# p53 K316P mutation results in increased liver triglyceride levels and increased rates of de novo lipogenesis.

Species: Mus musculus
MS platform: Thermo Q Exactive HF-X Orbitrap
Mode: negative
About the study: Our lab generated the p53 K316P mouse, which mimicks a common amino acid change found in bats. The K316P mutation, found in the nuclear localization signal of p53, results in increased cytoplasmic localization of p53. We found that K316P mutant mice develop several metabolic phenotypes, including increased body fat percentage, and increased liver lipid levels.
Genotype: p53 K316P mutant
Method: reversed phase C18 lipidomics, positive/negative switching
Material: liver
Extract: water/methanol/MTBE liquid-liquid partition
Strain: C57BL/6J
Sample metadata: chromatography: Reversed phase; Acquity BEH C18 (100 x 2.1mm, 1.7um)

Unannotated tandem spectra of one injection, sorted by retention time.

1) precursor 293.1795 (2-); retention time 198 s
[92.9947,2],[96.9590,52],[193.1591,3],[217.5273,3],[229.0289,4],[252.9891,3],[272.9967,3],[293.1793,100]

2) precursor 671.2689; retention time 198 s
[60.9875,100],[65.7179,44],[65.7485,52],[68.4299,46],[74.5231,47],[86.6619,45],[90.9091,50],[144.2762,55],[146.6464,61],[199.2611,51],[302.1901,94]

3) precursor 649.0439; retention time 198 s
[60.9851,24],[71.9470,12],[101.8622,12],[106.0292,13],[262.2745,14],[311.3557,13],[435.0229,17],[649.0486,100]

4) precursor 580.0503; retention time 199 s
[60.9379,11],[60.9409,9],[78.9580,69],[168.0423,9],[199.8470,6],[210.0539,16],[214.9543,43],[224.0694,27],[255.2336,9],[265.9931,7],[367.0348,9],[536.2462,16],[580.0509,100]

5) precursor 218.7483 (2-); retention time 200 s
[60.7299,34],[64.3244,20],[66.0112,18],[92.3571,22],[93.5134,20],[102.0119,21],[104.9955,22],[142.1115,20],[154.9907,30],[170.9861,54],[178.9923,83],[183.8439,21],[198.9813,92],[198.9991,75],[216.6824,100]

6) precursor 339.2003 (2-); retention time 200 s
[51.9938,2],[59.1549,2],[60.8225,5],[139.2309,2],[155.4592,2],[161.8285,3],[183.0107,6],[215.6111,15],[219.6248,3],[243.3227,2],[278.9846,3],[290.9872,6],[302.2303,4],[318.9826,3],[339.1999,100]

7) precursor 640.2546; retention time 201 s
[55.0682,38],[60.9835,97],[78.9578,100],[97.8713,39],[126.0677,40],[302.2407,47],[536.2458,72],[634.4388,45]

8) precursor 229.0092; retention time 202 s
[229.0091,100]

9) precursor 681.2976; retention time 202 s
[78.9577,100],[213.0144,41],[217.9682,27],[230.2899,26],[249.8797,23],[277.3389,24],[300.6750,27],[623.3002,24],[681.2928,57]

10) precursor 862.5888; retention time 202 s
[60.9851,100],[204.9294,45],[213.0132,62],[302.2370,97],[465.2472,48],[641.4541,55]

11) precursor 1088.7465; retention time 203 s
[75.9642,40],[131.1227,41],[155.0817,88],[186.1238,60],[197.1286,100],[256.2032,59],[508.3457,63],[543.4822,51],[689.3463,55],[704.7414,45],[1088.7399,53]

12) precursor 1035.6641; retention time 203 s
[103.0527,9],[170.8539,14],[215.1040,83],[255.2331,100],[264.9159,11],[480.3093,52],[638.5338,12],[689.8336,10]

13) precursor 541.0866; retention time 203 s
[78.9580,5],[224.0691,11],[255.2329,100],[256.2363,22],[480.3099,14],[481.3132,5]

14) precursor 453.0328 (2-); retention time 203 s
[78.9579,9],[140.0113,5],[143.0108,5],[196.0375,12],[213.0135,12],[217.3417,7],[255.2330,100],[256.2362,25],[453.0346,22]

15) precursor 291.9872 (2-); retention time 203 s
[77.9643,4],[217.3394,6],[228.0248,94],[291.9873,100]

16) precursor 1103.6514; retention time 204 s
[78.0428,46],[112.9848,100],[263.2313,47],[300.3181,49],[322.8920,47],[372.2888,51],[661.7944,54],[710.6823,69],[880.6066,59]

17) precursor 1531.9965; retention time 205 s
[106.2395,16],[107.5981,17],[174.9129,16],[215.4020,100],[255.2337,78],[256.2366,25],[302.2287,21],[480.3106,38],[481.3134,21],[562.7963,17]

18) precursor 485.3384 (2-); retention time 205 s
[60.6872,10],[96.9588,11],[109.7988,7],[114.9433,8],[135.3453,8],[217.4485,25],[249.3460,7],[288.2925,100]

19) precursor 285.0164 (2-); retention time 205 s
[55.1520,6],[69.1670,8],[109.2307,8],[128.7847,6],[168.1070,9],[178.9925,7],[216.9888,18],[217.4576,12],[244.9837,24],[256.9924,10],[257.0216,100],[264.9901,31]

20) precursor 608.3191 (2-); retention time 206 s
[60.9872,36],[60.9902,31],[66.3389,25],[72.8481,28],[80.0484,21],[100.8954,23],[112.9845,94],[147.5415,24],[214.8175,22],[214.8606,100],[228.7153,24],[278.3395,27],[283.4951,25],[301.9502,29],[302.1921,38],[323.7159,24]

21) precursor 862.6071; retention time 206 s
[60.9884,100],[143.1455,44],[213.0145,54],[643.4074,41],[691.1058,54]

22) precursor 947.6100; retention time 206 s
[171.9190,22],[216.7898,22],[218.8555,75],[229.0469,24],[255.2329,100],[452.2793,28],[512.8250,25],[656.8963,27],[943.2577,26]

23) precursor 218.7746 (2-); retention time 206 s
[55.0106,21],[55.0144,21],[59.1337,25],[60.6358,39],[63.7721,24],[132.9901,39],[154.9921,24],[170.9867,71],[172.7309,21],[178.9920,62],[190.9905,41],[198.9815,100],[198.9992,88],[205.9043,25]

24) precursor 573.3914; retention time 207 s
[78.9579,8],[215.2393,29],[224.0690,12],[225.0274,4],[288.2929,100],[447.1346,4],[513.3657,17]

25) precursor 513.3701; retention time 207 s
[78.9581,8],[224.0691,10],[242.0798,3],[288.2930,100],[513.3682,4]

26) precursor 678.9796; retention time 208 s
[60.9830,52],[60.9861,26],[166.9918,100],[314.9836,28],[406.4268,26],[561.0921,25]

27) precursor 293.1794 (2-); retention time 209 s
[96.9590,54],[193.1589,3],[217.0598,2],[229.0288,3],[244.9847,2],[252.9895,2],[272.9978,2],[293.1794,100]

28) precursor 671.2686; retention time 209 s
[59.7064,30],[60.7415,58],[69.8753,27],[216.4991,62],[216.5250,100],[249.4134,38],[375.6862,34],[525.7209,32]

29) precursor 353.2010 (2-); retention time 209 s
[50.9525,4],[58.4947,3],[60.9406,8],[79.9800,3],[96.9591,36],[130.8447,3],[149.9260,4],[150.6202,3],[159.5207,3],[174.9084,3],[214.9420,17],[214.9674,11],[229.2509,3],[242.7940,3],[266.9874,6],[332.9951,5],[353.2002,100]

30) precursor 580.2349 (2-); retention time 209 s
[50.5221,10],[60.9404,26],[72.9220,12],[75.7882,13],[78.9577,100],[96.0134,10],[104.8690,10],[121.1586,11],[157.4940,13],[210.0526,32],[214.9394,98],[220.3054,12],[224.0690,44],[255.2317,19],[314.0079,13],[367.0328,19],[513.9039,13],[536.2459,34]

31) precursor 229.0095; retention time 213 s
[229.0094,100]

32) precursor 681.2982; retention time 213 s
[78.9582,100],[79.0749,31],[187.8087,38],[213.0143,41],[285.1263,28],[453.0298,48]

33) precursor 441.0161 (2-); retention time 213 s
[60.6905,10],[96.9589,12],[109.1498,5],[121.8264,5],[146.8059,7],[165.5080,5],[217.3949,21],[220.8842,6],[367.0341,6],[441.0169,100]

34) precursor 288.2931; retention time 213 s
[53.9238,2],[93.0890,2],[240.9889,4],[268.9844,3],[288.2927,100]

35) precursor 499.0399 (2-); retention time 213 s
[52.7859,11],[60.8632,18],[65.1519,12],[67.7775,13],[73.7813,11],[75.4239,12],[123.5731,12],[146.4708,15],[148.9016,13],[150.6302,13],[167.4789,14],[213.0162,24],[215.3056,100],[297.4323,12],[380.3697,11],[453.0328,66]

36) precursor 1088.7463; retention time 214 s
[101.0709,30],[143.1183,57],[155.0826,56],[186.1244,38],[197.1293,100],[248.9243,25],[256.2025,50],[262.9662,29],[327.9720,30],[390.8165,29],[508.3502,30],[519.0405,31],[788.6245,30]

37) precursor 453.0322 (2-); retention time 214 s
[78.9578,6],[140.0106,5],[196.0373,11],[213.0148,4],[255.2328,100],[256.2360,24],[453.0334,7]

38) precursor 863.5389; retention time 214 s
[60.9868,71],[60.9899,50],[66.0874,39],[97.9212,39],[135.8720,44],[151.8886,40],[157.8830,41],[213.0133,100],[294.3344,40],[318.2885,40],[651.6357,41]

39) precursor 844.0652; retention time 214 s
[107.9549,25],[217.1663,100],[259.1419,33],[268.9298,26],[598.4155,32]

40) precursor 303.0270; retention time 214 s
[50.0248,9],[79.9562,10],[97.0088,9],[186.9857,9],[216.9886,16],[217.1598,39],[232.9866,8],[254.9848,13],[257.0214,100],[262.9922,12],[282.9776,17]

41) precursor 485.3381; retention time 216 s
[78.9580,5],[140.0107,4],[196.0372,11],[288.2925,100],[485.3444,5]

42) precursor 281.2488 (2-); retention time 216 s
[60.6840,4],[74.7563,2],[75.1868,2],[75.7193,2],[81.9114,2],[115.8124,2],[217.5123,9],[240.9893,18],[260.9969,8],[281.2487,100]

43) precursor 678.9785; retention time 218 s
[60.9350,24],[166.9920,46],[214.9761,100],[247.8082,12],[258.1690,10],[278.7844,12],[301.2008,15],[302.1864,12],[566.3967,13]

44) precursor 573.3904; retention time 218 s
[66.0902,9],[79.0651,10],[214.9892,12],[215.2255,37],[215.2515,37],[249.1951,11],[288.2926,100],[393.4773,10],[513.3745,11],[539.2972,11]

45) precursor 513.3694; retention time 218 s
[78.9579,4],[215.2170,15],[215.2431,15],[224.0693,10],[288.2931,100],[302.2387,5]

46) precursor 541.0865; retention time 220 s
[60.8986,11],[60.9018,27],[69.9591,13],[102.8769,11],[122.9093,13],[184.1121,11],[200.9600,11],[213.0139,71],[215.0849,56],[215.1103,29],[255.2331,100],[256.2380,18],[445.4530,12],[497.0950,95],[504.0272,12]

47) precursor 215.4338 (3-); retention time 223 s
[51.4384,16],[56.9513,15],[60.6349,16],[61.3967,15],[74.7559,20],[75.3888,14],[122.8935,51],[125.8722,84],[157.8630,40],[166.9924,54],[180.8190,15],[186.8973,78],[194.9876,100],[218.9230,29],[218.9460,32],[379.1362,17]

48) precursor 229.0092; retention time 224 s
[229.0091,100]

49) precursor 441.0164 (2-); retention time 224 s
[53.5597,4],[60.9879,6],[80.5535,5],[81.0037,6],[96.9593,9],[105.7404,6],[109.0057,5],[215.6619,8],[215.6952,8],[243.6401,5],[302.1886,11],[420.9907,7],[441.0170,100],[460.8329,6]

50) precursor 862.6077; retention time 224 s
[105.0447,36],[213.0138,100],[225.8277,36],[236.0318,38],[637.3992,38],[666.6777,38]

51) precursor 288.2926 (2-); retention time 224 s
[60.6891,4],[68.3918,3],[146.3268,3],[147.2937,2],[149.5369,3],[217.3898,11],[240.9887,4],[248.9961,4],[268.9825,3],[288.2925,100]

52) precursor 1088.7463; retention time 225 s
[126.0906,25],[143.1172,47],[155.0818,41],[157.1340,30],[192.1050,26],[197.1292,100],[200.2579,25],[218.8507,24],[222.7584,26],[256.2022,43],[282.1833,38],[310.2137,26],[452.0187,30],[518.7777,27],[1000.3506,30]

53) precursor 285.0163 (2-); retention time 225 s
[52.1236,8],[55.7010,8],[60.0996,7],[60.6062,6],[60.6877,13],[100.1178,7],[127.0367,7],[134.0455,7],[151.2430,7],[187.5244,9],[216.9890,22],[217.4353,13],[217.4600,14],[244.9834,27],[257.0212,100],[264.9871,37]

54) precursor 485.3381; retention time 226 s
[78.9579,5],[140.0103,4],[196.0375,10],[288.2926,100],[485.3411,6]

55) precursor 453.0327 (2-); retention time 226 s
[60.9635,9],[63.0407,8],[66.3258,6],[92.9876,6],[92.9943,7],[93.9328,7],[99.4286,7],[136.9224,6],[137.7871,7],[143.0106,16],[148.7863,6],[152.5651,7],[168.9732,6],[196.0374,7],[213.0134,37],[214.8793,15],[214.9046,39],[239.0095,9],[255.2331,86],[256.2373,15],[425.8442,7],[453.0337,100]

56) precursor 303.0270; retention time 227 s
[79.9560,10],[172.0309,10],[216.9890,31],[230.1926,13],[257.0208,100],[282.9816,29]

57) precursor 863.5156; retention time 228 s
[60.9861,52],[60.9891,100],[126.8895,42],[213.0151,90],[268.9168,53],[525.7310,54]

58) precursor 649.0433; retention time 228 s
[60.9833,39],[226.0536,21],[230.0475,25],[354.1945,21],[354.8491,27],[359.9892,33],[435.0224,29],[649.0472,100]

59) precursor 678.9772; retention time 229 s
[51.0324,17],[166.9922,100],[252.2171,18],[314.9864,20],[523.1295,18],[625.7520,18]

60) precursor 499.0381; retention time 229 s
[103.0430,12],[213.0135,16],[234.8729,12],[453.0330,100]

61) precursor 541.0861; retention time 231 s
[60.9415,24],[213.0140,95],[214.9369,14],[214.9622,82],[255.2323,25],[324.1848,11],[497.0970,100]

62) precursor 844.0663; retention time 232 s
[60.9832,100],[60.9864,71],[159.1038,46],[250.0344,57],[254.0890,41],[262.1980,43],[535.9867,53]

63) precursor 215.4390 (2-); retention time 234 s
[57.2085,17],[57.2952,14],[60.9878,23],[62.8855,13],[85.4169,14],[102.7979,17],[122.8932,63],[125.8724,94],[128.9953,29],[129.4935,17],[132.2686,19],[157.8623,34],[166.9921,64],[176.9673,15],[186.8969,40],[194.9872,100],[195.0058,26]
